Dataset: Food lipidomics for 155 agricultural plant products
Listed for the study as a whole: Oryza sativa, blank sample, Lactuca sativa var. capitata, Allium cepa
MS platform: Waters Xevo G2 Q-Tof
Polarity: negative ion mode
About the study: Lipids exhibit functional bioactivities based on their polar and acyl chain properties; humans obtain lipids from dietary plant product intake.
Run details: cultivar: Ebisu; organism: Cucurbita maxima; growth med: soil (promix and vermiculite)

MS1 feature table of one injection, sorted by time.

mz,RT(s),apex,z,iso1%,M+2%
747.595,458,2.4e2,-,-,-
712.495,458,2.0e2,-,-,-
697.473,458,6.4e2,-,-,-
699.489,459,3.0e2,-,-,-
672.475,459,5.4e2,-,-,-
144.880,459,5.7e2,-,-,-
767.405,459,2.3e2,-,-,-
324.712,459,4.6e2,-,-,-
123.057,459,2.5e2,-,-,-
164.894,459,2.3e2,-,-,-
951.520,459,2.3e2,-,-,-
106.038,459,2.0e2,-,-,-
199.803,460,6.6e2,-,-,-
257.819,460,2.5e2,-,-,-
124.052,460,2.5e2,-,-,-
801.552,460,2.2e2,-,-,-
746.596,461,8.1e2,1,22,-
162.837,461,2.9e2,-,-,-
123.053,461,2.4e2,-,-,-
187.940,461,3.0e2,-,-,-
320.716,461,3.8e2,-,-,-
698.492,461,2.8e2,-,-,-
322.718,461,2.4e2,-,-,-
195.810,461,7.9e2,-,-,-
199.809,461,4.7e2,-,-,-
800.551,462,3.4e2,-,-,-
756.466,462,2.0e2,-,-,-
695.466,462,4.5e2,-,-,-
699.496,462,4.0e2,-,-,-
199.806,462,5.0e2,-,-,-
896.655,462,2.7e2,-,-,-
195.813,463,6.3e2,-,-,-
937.518,463,3.4e2,-,-,-
106.041,463,2.5e2,-,-,-
939.545,463,3.0e2,-,-,-
144.882,463,5.4e2,-,-,-
672.478,463,3.1e2,-,-,-
938.523,463,2.9e2,-,-,-
136.048,464,2.1e2,-,-,-
221.843,464,3.2e2,-,-,-
158.974,464,5.1e2,-,-,-
182.833,464,2.7e2,-,-,-
123.055,464,2.5e2,-,-,-
187.943,465,3.4e2,-,-,-
144.884,465,5.6e2,-,-,-
100.935,465,4.3e2,-,-,-
672.466,465,4.2e2,-,-,-
320.716,466,5.6e2,-,-,-
694.452,466,4.2e2,-,-,-
951.508,466,2.7e2,1,81,54
142.883,466,3.5e2,-,-,-
199.810,466,3.1e2,-,-,-
937.544,467,5.5e2,-,-,-
199.805,467,4.3e2,-,-,-
162.838,467,2.0e2,-,-,-
107.024,468,2.8e2,-,-,-
226.897,468,3.0e2,-,-,-
322.712,469,2.4e2,-,-,-
727.400,469,2.2e2,-,-,-
535.547,469,7.5e2,-,-,-
897.635,469,2.3e2,-,-,-
536.546,470,6.6e2,-,-,-
840.579,471,2.9e2,-,-,-
182.836,471,4.0e2,-,-,-
939.544,472,2.4e2,-,-,-
698.478,472,2.3e2,-,-,-
187.941,472,2.2e2,-,-,-
157.930,473,2.3e2,-,-,-
692.436,473,3.9e2,-,-,-
221.840,474,4.8e2,-,-,-
670.458,474,6.5e2,-,-,-
322.710,474,2.6e2,-,-,-
673.478,474,2.9e2,-,-,-
142.884,474,2.8e2,-,-,-
868.610,474,2.5e2,-,-,-
139.007,474,2.4e2,-,-,-
694.449,475,4.9e2,-,-,-
951.522,475,2.7e2,1,56,-
672.471,475,5.4e2,-,-,-
134.037,475,2.8e2,-,-,-
156.056,475,2.2e2,-,-,-
293.170,475,2.1e2,-,-,-
691.430,475,7.2e2,-,-,-
696.462,475,2.5e2,-,-,-
100.936,475,6.0e2,-,-,-
144.883,475,6.0e2,-,-,-
693.462,475,4.7e2,-,-,-
195.814,476,5.7e2,-,-,-
219.845,476,4.7e2,-,-,-
320.716,476,2.9e2,-,-,-
811.373,476,2.2e2,-,-,-
670.445,476,6.0e2,-,-,-
938.537,476,4.0e2,-,-,-
187.942,476,2.4e2,-,-,-
138.022,476,2.2e2,-,-,-
221.843,477,2.7e2,-,-,-
897.637,477,2.1e2,-,-,-
971.793,477,8.2e2,-,-,-
697.480,477,4.3e2,-,-,-
834.555,477,2.3e2,-,-,-
